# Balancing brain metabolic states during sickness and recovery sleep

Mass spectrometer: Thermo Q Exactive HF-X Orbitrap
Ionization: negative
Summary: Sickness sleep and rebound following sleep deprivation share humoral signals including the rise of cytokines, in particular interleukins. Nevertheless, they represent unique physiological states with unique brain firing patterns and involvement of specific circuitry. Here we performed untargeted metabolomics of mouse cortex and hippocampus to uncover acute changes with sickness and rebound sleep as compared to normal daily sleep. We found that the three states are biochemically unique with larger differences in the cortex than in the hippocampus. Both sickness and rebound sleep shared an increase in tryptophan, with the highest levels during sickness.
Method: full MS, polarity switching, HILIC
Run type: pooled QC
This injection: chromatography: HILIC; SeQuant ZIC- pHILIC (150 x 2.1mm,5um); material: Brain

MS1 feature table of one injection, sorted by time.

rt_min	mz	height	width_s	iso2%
15.93	585.7963	1.5e6	12	-
15.93	552.8104	1.1e6	12	-
15.93	627.7878	4.5e5	12	-
15.93	394.3650	3.7e5	9	-
15.93	766.7350	3.0e5	11	-
15.95	143.1077	3.6e6	35	-
15.95	73.0294	2.5e6	8	-
15.95	446.8458	2.3e6	15	-
15.95	479.8316	2.2e6	15	-
15.95	700.7616	7.8e5	9	-
15.95	711.7572	7.8e5	12	-
15.95	806.7257	3.8e5	10	-
15.95	824.0475	3.8e5	8	-
15.95	162.9632	3.3e5	12	-
15.95	718.0829	3.3e5	10	-
15.96	138.0196	3.7e6	25	-
15.96	298.9055	1.7e6	20	-
15.96	738.7580	1.0e6	9	-
15.96	658.7756	9.2e5	18	-
15.96	736.0832	4.7e5	9	-
15.96	714.0919	3.9e5	9	-
15.96	817.7214	3.6e5	10	-
15.96	753.4038	3.4e5	9	-
15.96	784.7356	3.3e5	8	-
15.96	586.2979	3.0e5	11	-
15.96	877.7072	3.0e5	7	-
15.98	157.1233	4.8e6	11	-
15.98	218.9205	4.4e6	18	-
15.98	612.7968	3.5e6	10	-
15.98	506.8320	3.1e6	11	-
15.98	272.9217	2.5e6	11	-
15.98	718.7619	2.1e6	9	-
15.98	312.9142	2.0e6	10	-
15.98	145.9834	1.8e6	9	-
15.98	579.8110	1.8e6	10	-
15.98	824.7268	1.6e6	9	-
15.98	559.8144	1.6e6	11	-
15.98	632.7933	1.4e6	10	-
15.98	638.7787	1.3e6	12	-
15.98	202.9526	9.8e5	11	-
15.98	280.9209	9.0e5	21	-
15.98	605.7927	8.7e5	12	-
15.98	526.8285	7.4e5	10	-
15.98	744.7436	7.1e5	12	-
15.98	401.3695	6.8e5	10	-
15.98	930.6912	6.3e5	10	-
15.98	771.4050	6.0e5	9	-
15.98	791.7401	5.6e5	10	-
15.98	484.8502	5.6e5	12	-
15.98	764.7395	5.3e5	11	-
15.98	302.9028	5.2e5	19	-
15.98	749.4139	5.0e5	10	-
15.98	630.1180	5.0e5	9	-
15.98	683.4403	5.0e5	8	-
15.98	342.8952	4.6e5	21	-
15.98	643.4488	4.2e5	10	-
15.98	678.7708	3.6e5	10	-
15.98	250.9397	3.2e5	12	-
15.98	732.0929	3.2e5	8	-
15.98	788.7259	3.1e5	10	-
15.98	480.3333	3.0e5	15	-
15.98	594.7960	3.0e5	11	-
16.00	93.0345	5.0e6	24	-
16.00	440.8603	4.9e6	11	-
16.00	206.9498	4.4e6	8	-
16.00	80.0118	4.2e6	16	-
16.00	94.9903	2.5e6	8	-
16.00	685.7755	1.4e6	9	-
16.00	546.8249	1.3e6	11	-
16.00	521.8229	1.1e6	13	-
16.00	124.0015	9.3e5	16	-
16.00	665.4401	8.3e5	9	-
16.00	314.8999	8.0e5	12	-
16.00	368.3835	6.4e5	12	-
16.00	797.7262	5.4e5	11	-
16.00	190.9550	5.3e5	11	-
16.00	356.9041	4.6e5	10	-
16.00	642.7790	4.6e5	17	-
16.00	696.7704	4.4e5	4	-
16.00	754.0839	3.9e5	10	-
16.00	84.9907	3.4e5	15	-
16.00	789.4056	3.2e5	9	-
16.00	246.9423	3.1e5	11	-
16.02	236.9311	3.1e6	22	-
16.02	453.8500	7.7e5	12	-
16.02	348.3873	6.0e5	12	-
16.02	633.2948	3.9e5	7	-
16.02	654.7887	3.8e5	10	-
16.02	897.7044	3.2e5	7	-
16.02	124.9717	3.0e5	11	-
16.04	204.9132	2.7e6	4	-
16.04	620.7840	6.5e5	7	-
16.04	162.9427	3.4e5	13	-
16.06	112.0516	2.6e6	25	-
16.06	116.9595	2.1e6	4	-
16.06	587.7981	4.9e5	6	-
16.06	640.7803	4.8e5	6	-
16.06	673.7660	4.3e5	6	-
16.06	699.7483	4.3e5	6	-
16.06	693.7626	3.9e5	6	-
